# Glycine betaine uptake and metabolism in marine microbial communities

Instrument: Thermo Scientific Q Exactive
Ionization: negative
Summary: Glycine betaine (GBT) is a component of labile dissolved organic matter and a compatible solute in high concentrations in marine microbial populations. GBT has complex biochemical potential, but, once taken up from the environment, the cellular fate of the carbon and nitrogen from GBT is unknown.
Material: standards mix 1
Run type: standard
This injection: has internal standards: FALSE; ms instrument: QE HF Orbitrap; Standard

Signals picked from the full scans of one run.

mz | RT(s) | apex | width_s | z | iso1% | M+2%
210.059 | 4 | 4.3e6 | 4 | - | - | -
80.964 | 5 | 7.2e6 | 4 | - | - | -
83.024 | 5 | 6.2e6 | 6 | - | - | -
145.051 | 5 | 4.6e6 | 5 | - | - | -
68.013 | 5 | 3.4e6 | 4 | - | - | -
131.035 | 5 | 3.2e6 | 5 | - | - | -
96.987 | 5 | 3.0e6 | 4 | - | - | -
82.029 | 5 | 2.4e6 | 4 | - | - | -
136.051 | 5 | 2.4e6 | 6 | - | - | -
86.024 | 5 | 1.9e6 | 4 | - | - | -
157.051 | 5 | 1.5e6 | 6 | - | - | -
171.067 | 5 | 1.4e6 | 5 | - | - | -
159.067 | 5 | 1.2e6 | 5 | - | - | -
98.024 | 5 | 1.2e6 | 7 | - | - | -
165.019 | 5 | 8.2e5 | 4 | - | - | -
87.008 | 5 | 7.4e5 | 5 | - | - | -
74.024 | 5 | 7.1e5 | 6 | - | - | -
96.008 | 5 | 7.0e5 | 8 | - | - | -
72.992 | 5 | 6.9e5 | 5 | - | - | -
135.944 | 7 | 1.2e7 | 4 | - | - | -
85.998 | 7 | 1.0e7 | 5 | - | - | -
61.987 | 7 | 9.9e6 | 5 | - | - | -
137.940 | 7 | 4.8e6 | 4 | 1 | 6 | -
88.039 | 7 | 4.0e6 | 4 | - | - | -
134.894 | 7 | 1.6e6 | 4 | - | - | -
91.021 | 7 | 1.4e6 | 6 | - | - | -
112.984 | 7 | 8.8e5 | 5 | - | - | -
73.028 | 7 | 7.8e5 | 16 | - | - | -
75.008 | 8 | 3.7e6 | 17 | - | - | -
255.233 | 8 | 1.9e6 | 477 | - | - | -
60.008 | 9 | 5.2e6 | 9 | - | - | -
61.001 | 9 | 1.4e6 | 5 | - | - | -
416.842 | 9 | 1.2e6 | 11 | - | - | -
117.018 | 9 | 7.8e5 | 13 | - | - | -
212.075 | 10 | 3.8e7 | 153 | 1 | 11 | 4
283.265 | 11 | 1.2e6 | 156 | - | - | -
61.996 | 11 | 1.1e6 | 1287 | - | - | -
61.017 | 11 | 1.1e6 | 12 | - | - | -
61.115 | 11 | 8.5e5 | 6 | - | - | -
60.870 | 11 | 8.1e5 | 6 | - | - | -
60.967 | 11 | 7.7e5 | 9 | - | - | -
117.928 | 12 | 2.2e6 | 9 | - | - | -
60.983 | 12 | 1.5e6 | 22 | - | - | -
80.011 | 13 | 4.7e6 | 19 | - | - | -
145.983 | 14 | 2.9e6 | 24 | - | - | -
156.012 | 15 | 5.9e6 | 73 | - | - | -
117.928 | 15 | 2.2e6 | 10 | - | - | -
118.926 | 15 | 7.1e5 | 48 | - | - | -
124.001 | 15 | 7.1e5 | 28 | - | - | -
60.996 | 16 | 6.8e6 | 44 | - | - | -
116.927 | 17 | 2.1e7 | 73 | - | - | -
106.040 | 19 | 1.0e7 | 4 | 1 | 5 | -
107.035 | 19 | 3.4e6 | 4 | - | - | -
83.024 | 19 | 3.1e6 | 4 | - | - | -
109.040 | 19 | 2.2e6 | 4 | - | - | -
132.056 | 19 | 1.5e6 | 4 | - | - | -
145.051 | 19 | 1.4e6 | 5 | - | - | -
91.029 | 19 | 1.3e6 | 4 | - | - | -
82.040 | 19 | 1.2e6 | 4 | - | - | -
65.013 | 19 | 1.2e6 | 4 | - | - | -
92.024 | 19 | 1.1e6 | 7 | - | - | -
82.029 | 19 | 7.8e5 | 5 | - | - | -
61.017 | 22 | 1.1e6 | 6 | - | - | -
75.008 | 24 | 2.5e6 | 76 | - | - | -
117.928 | 26 | 2.1e6 | 5 | - | - | -
61.000 | 27 | 1.7e6 | 10 | - | - | -
60.967 | 28 | 8.4e5 | 11 | - | - | -
80.011 | 29 | 2.6e6 | 28 | - | - | -
117.928 | 29 | 1.9e6 | 33 | - | - | -
61.017 | 31 | 1.0e6 | 9 | - | - | -
99.925 | 31 | 8.7e5 | 56 | - | - | -
144.975 | 34 | 8.4e5 | 21 | - | - | -
60.983 | 36 | 1.4e6 | 4 | - | - | -
61.000 | 37 | 1.5e6 | 47 | - | - | -
60.983 | 43 | 1.6e6 | 18 | - | - | -
137.940 | 45 | 8.9e5 | 16 | - | - | -
132.056 | 47 | 9.4e5 | 4 | - | - | -
106.040 | 51 | 6.3e6 | 4 | 1 | 5 | -
135.944 | 51 | 2.3e6 | 92 | - | - | -
107.035 | 51 | 1.9e6 | 4 | - | - | -
145.051 | 51 | 7.6e5 | 5 | - | - | -
91.029 | 51 | 7.4e5 | 4 | - | - | -
61.000 | 58 | 1.5e6 | 28 | - | - | -
109.040 | 62 | 8.9e5 | 8 | - | - | -
61.001 | 63 | 1.4e6 | 9 | - | - | -
117.928 | 64 | 1.3e6 | 57 | - | - | -
60.988 | 66 | 6.6e6 | 15 | - | - | -
106.040 | 66 | 3.5e6 | 5 | - | - | -
60.983 | 70 | 1.4e6 | 13 | - | - | -
61.017 | 72 | 7.7e5 | 7 | - | - | -
132.056 | 73 | 8.0e5 | 7 | - | - | -
61.001 | 75 | 1.5e6 | 20 | - | - | -
60.870 | 78 | 6.9e5 | 23 | - | - | -
60.988 | 80 | 6.7e6 | 20 | - | - | -
60.983 | 81 | 1.5e6 | 14 | - | - | -
106.040 | 83 | 4.9e6 | 8 | - | - | -
107.035 | 83 | 1.5e6 | 11 | - | - | -
60.983 | 86 | 1.2e6 | 7 | - | - | -
106.040 | 90 | 6.0e6 | 4 | 1 | 5 | -
83.024 | 90 | 1.8e6 | 11 | - | - | -
145.051 | 90 | 8.3e5 | 6 | - | - | -
60.870 | 92 | 6.9e5 | 18 | - | - | -
60.983 | 94 | 1.6e6 | 13 | - | - | -
137.940 | 97 | 1.1e6 | 217 | - | - | -
61.017 | 97 | 9.2e5 | 15 | - | - | -
60.996 | 104 | 7.0e6 | 23 | - | - | -
60.983 | 105 | 1.3e6 | 5 | - | - | -
106.040 | 106 | 5.4e6 | 4 | - | - | -
107.035 | 106 | 1.7e6 | 4 | - | - | -
109.040 | 106 | 1.2e6 | 4 | - | - | -
91.029 | 106 | 8.6e5 | 4 | - | - | -
80.964 | 107 | 1.1e6 | 255 | - | - | -
106.040 | 111 | 9.2e6 | 4 | 1 | 5 | -
107.035 | 111 | 2.8e6 | 4 | - | - | -
83.024 | 111 | 2.3e6 | 4 | - | - | -
109.040 | 111 | 1.7e6 | 4 | - | - | -
145.051 | 111 | 1.6e6 | 4 | - | - | -
132.056 | 111 | 1.2e6 | 4 | - | - | -
82.040 | 111 | 9.5e5 | 9 | - | - | -
92.024 | 111 | 8.3e5 | 8 | - | - | -
65.013 | 111 | 7.4e5 | 9 | - | - | -
61.000 | 112 | 1.5e6 | 28 | - | - | -
149.027 | 115 | 4.7e6 | 7 | 1 | 8 | 5
413.077 | 115 | 8.8e5 | 6 | 1 | 19 | -
60.870 | 118 | 8.2e5 | 8 | - | - | -
61.115 | 118 | 8.1e5 | 51 | - | - | -
60.983 | 120 | 1.6e6 | 14 | - | - | -
60.982 | 124 | 1.3e6 | 4 | - | - | -
258.150 | 131 | 3.5e6 | 9 | 1 | 15 | -
157.123 | 132 | 1.1e6 | 16 | - | - | -
106.040 | 133 | 4.9e6 | 4 | - | - | -
83.024 | 133 | 1.7e6 | 7 | - | - | -
107.035 | 133 | 1.2e6 | 4 | - | - | -
109.040 | 133 | 9.5e5 | 4 | - | - | -
82.040 | 133 | 7.3e5 | 4 | - | - | -
281.053 | 137 | 1.7e7 | 10 | 1 | 11 | 9
112.985 | 137 | 1.2e7 | 7 | 1 | 2 | -
149.027 | 137 | 3.8e6 | 10 | 1 | 7 | -
60.983 | 137 | 1.5e6 | 5 | - | - | -
68.995 | 137 | 1.2e6 | 8 | - | - | -
60.988 | 139 | 6.5e6 | 34 | - | - | -
61.000 | 141 | 1.6e6 | 57 | - | - | -
106.040 | 143 | 7.3e6 | 4 | - | - | -
107.035 | 143 | 2.0e6 | 5 | - | - | -
132.056 | 143 | 1.2e6 | 4 | - | - | -
60.983 | 144 | 1.5e6 | 18 | - | - | -
143.107 | 146 | 9.1e5 | 15 | - | - | -
60.996 | 148 | 6.5e6 | 70 | - | - | -
137.024 | 149 | 3.3e7 | 8 | 1 | 8 | -
93.033 | 149 | 1.1e7 | 8 | 1 | 8 | -
106.040 | 150 | 8.8e6 | 4 | 1 | 6 | -
107.035 | 150 | 2.7e6 | 4 | - | - | -
132.056 | 150 | 1.5e6 | 4 | - | - | -
91.029 | 150 | 1.1e6 | 4 | - | - | -
145.051 | 150 | 1.0e6 | 4 | - | - | -
120.056 | 150 | 7.6e5 | 4 | - | - | -
61.001 | 152 | 1.1e6 | 7 | - | - | -
60.983 | 153 | 1.4e6 | 8 | - | - | -
135.944 | 155 | 2.4e6 | 179 | - | - | -
61.017 | 158 | 7.6e5 | 14 | - | - | -
171.048 | 159 | 1.3e7 | 4 | 1 | 9 | 5
205.036 | 159 | 8.2e6 | 5 | 1 | 8 | 7
127.058 | 159 | 2.2e6 | 4 | - | - | -
147.011 | 160 | 1.3e7 | 4 | - | - | -
99.008 | 160 | 1.0e7 | 4 | - | - | -
106.040 | 160 | 5.0e6 | 7 | - | - | -
115.075 | 160 | 2.3e6 | 4 | - | - | -
91.021 | 160 | 7.3e5 | 5 | - | - | -
237.124 | 161 | 1.2e6 | 4 | - | - | -
61.002 | 161 | 9.3e5 | 7 | - | - | -
60.983 | 162 | 1.4e6 | 12 | - | - | -
60.870 | 165 | 7.3e5 | 25 | - | - | -
248.973 | 169 | 2.4e7 | 554 | - | - | -
61.001 | 171 | 1.3e6 | 9 | - | - | -
149.027 | 173 | 6.6e6 | 35 | 1 | 7 | 5
109.040 | 176 | 7.4e5 | 7 | - | - | -
107.035 | 177 | 1.2e6 | 5 | - | - | -
337.907 | 178 | 1.3e6 | 91 | - | - | -
114.935 | 178 | 1.2e6 | 38 | - | - | -
339.905 | 178 | 7.3e5 | 25 | - | - | -
60.008 | 179 | 2.4e6 | 118 | - | - | -
75.008 | 180 | 2.5e6 | 203 | - | - | -
61.017 | 186 | 8.2e5 | 8 | - | - | -
106.040 | 187 | 2.8e6 | 6 | - | - | -
60.983 | 187 | 1.5e6 | 7 | - | - | -
134.046 | 187 | 7.5e5 | 24 | - | - | -
60.983 | 191 | 1.6e6 | 10 | - | - | -
107.035 | 194 | 7.6e5 | 6 | - | - | -
60.988 | 199 | 6.6e6 | 21 | - | - | -
125.035 | 200 | 4.9e6 | 30 | - | - | -
60.983 | 201 | 1.1e6 | 11 | - | - | -
241.083 | 205 | 1.6e6 | 31 | 1 | 14 | -
61.001 | 205 | 1.4e6 | 41 | - | - | -
132.056 | 206 | 9.1e5 | 5 | - | - | -
106.040 | 207 | 5.0e6 | 5 | 1 | 4 | -
107.035 | 207 | 1.3e6 | 5 | - | - | -
83.024 | 207 | 8.2e5 | 11 | - | - | -
145.051 | 207 | 7.7e5 | 4 | - | - | -
109.040 | 207 | 7.1e5 | 6 | - | - | -
60.983 | 210 | 1.6e6 | 14 | - | - | -
